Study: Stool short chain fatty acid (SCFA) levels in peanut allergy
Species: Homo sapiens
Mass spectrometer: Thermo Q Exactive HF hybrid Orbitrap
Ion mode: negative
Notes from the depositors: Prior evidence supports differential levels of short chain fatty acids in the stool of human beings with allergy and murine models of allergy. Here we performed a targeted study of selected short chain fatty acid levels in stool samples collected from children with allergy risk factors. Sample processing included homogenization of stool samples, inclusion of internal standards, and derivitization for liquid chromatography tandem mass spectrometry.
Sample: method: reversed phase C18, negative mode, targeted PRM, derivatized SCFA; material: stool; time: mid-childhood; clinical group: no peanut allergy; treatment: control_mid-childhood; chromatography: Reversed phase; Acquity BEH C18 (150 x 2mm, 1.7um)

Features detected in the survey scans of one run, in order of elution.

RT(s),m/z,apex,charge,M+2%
539,273.1705,9.1e3,-,-
539,245.1025,7.8e3,-,-
539,174.9140,1.5e4,-,-
539,259.1547,1.0e4,-,-
539,295.8814,7.5e3,-,-
540,191.0705,7.3e3,-,-
540,222.9055,6.1e3,-,-
540,214.0179,8.2e3,-,-
540,218.9696,7.9e3,-,-
540,352.9117,6.3e3,-,-
540,415.2158,9.7e3,-,-
540,373.1323,7.9e3,-,-
540,411.8933,6.8e3,-,-
541,180.0293,1.2e4,-,-
541,477.1173,7.2e3,-,-
541,283.1547,6.2e3,-,-
541,239.9345,6.4e3,-,-
541,343.1383,1.0e4,-,-
542,331.0715,9.0e3,-,-
542,310.8617,7.4e3,-,-
542,164.0454,6.4e3,-,-
542,409.1299,2.4e4,1,-
542,174.9968,1.6e4,-,-
542,160.9343,1.4e4,-,-
542,181.0158,9.8e3,-,-
542,235.9909,8.0e3,-,-
542,271.1185,6.8e3,-,-
542,297.9926,6.6e3,-,-
542,165.9296,6.1e3,-,-
542,199.8988,1.2e4,-,-
542,257.1754,8.0e3,-,-
542,403.8780,7.5e3,-,-
542,340.2029,7.0e3,-,-
542,312.1353,6.4e3,-,-
543,385.1324,8.5e3,-,-
543,393.8934,6.3e3,-,-
543,283.1006,6.8e3,-,-
543,231.0869,6.1e3,-,-
544,385.9385,7.1e3,-,-
544,209.0117,6.6e3,-,-
544,299.1592,6.6e3,-,-
544,174.9144,1.5e4,-,-
544,328.1302,1.0e4,-,-
544,312.0990,8.7e3,-,-
544,323.1682,6.6e3,-,-
544,225.9150,6.6e3,-,-
544,383.1426,6.6e3,-,-
545,356.1616,9.1e3,-,-
545,203.0555,6.4e3,-,-
545,459.8839,6.3e3,-,-
545,299.1319,6.2e3,-,-
545,244.9390,6.3e3,-,-
546,470.1424,1.2e4,-,-
546,424.9111,6.5e3,-,-
546,187.9409,6.5e3,-,-
546,174.9964,1.5e4,-,-
546,359.1700,9.2e3,-,-
547,344.9786,1.1e4,-,-
547,221.9022,9.8e3,-,-
547,182.9205,6.9e3,-,-
547,187.0602,6.5e3,-,-
547,279.9543,6.1e3,-,-
547,242.8742,1.2e4,-,-
547,196.9210,9.1e3,-,-
547,246.1571,8.0e3,-,-
547,274.9599,7.6e3,-,-
547,222.9055,6.6e3,-,-
547,350.9232,6.3e3,-,-
547,339.9080,1.1e4,-,-
547,329.8380,9.4e3,-,-
547,295.1005,7.7e3,-,-
547,244.8876,7.0e3,-,-
547,190.8874,6.6e3,-,-
547,274.8852,6.5e3,-,-
547,426.8476,6.3e3,-,-
548,185.1173,6.5e3,-,-
548,339.1444,6.4e3,-,-
548,277.9060,6.4e3,-,-
548,318.8744,1.1e4,-,-
548,461.1589,8.6e3,-,-
548,393.0988,8.4e3,-,-
548,380.1591,8.0e3,-,-
548,287.1497,7.8e3,-,-
548,243.1474,7.2e3,-,-
548,369.1914,6.5e3,-,-
548,202.9601,6.1e3,-,-
548,182.8990,1.7e4,-,-
548,174.0010,8.2e3,-,-
548,247.8896,7.0e3,-,-
549,365.8884,7.8e3,-,-
549,393.8933,6.5e3,-,-
549,151.0388,1.8e4,-,-
549,222.0513,1.1e4,-,-
549,443.0954,7.8e3,-,-
549,315.1436,1.2e4,-,-
549,275.9057,6.1e3,-,-
549,265.9102,7.5e3,-,-
549,181.0157,6.7e3,-,-
550,379.1193,1.6e4,-,-
550,478.1323,1.4e4,-,-
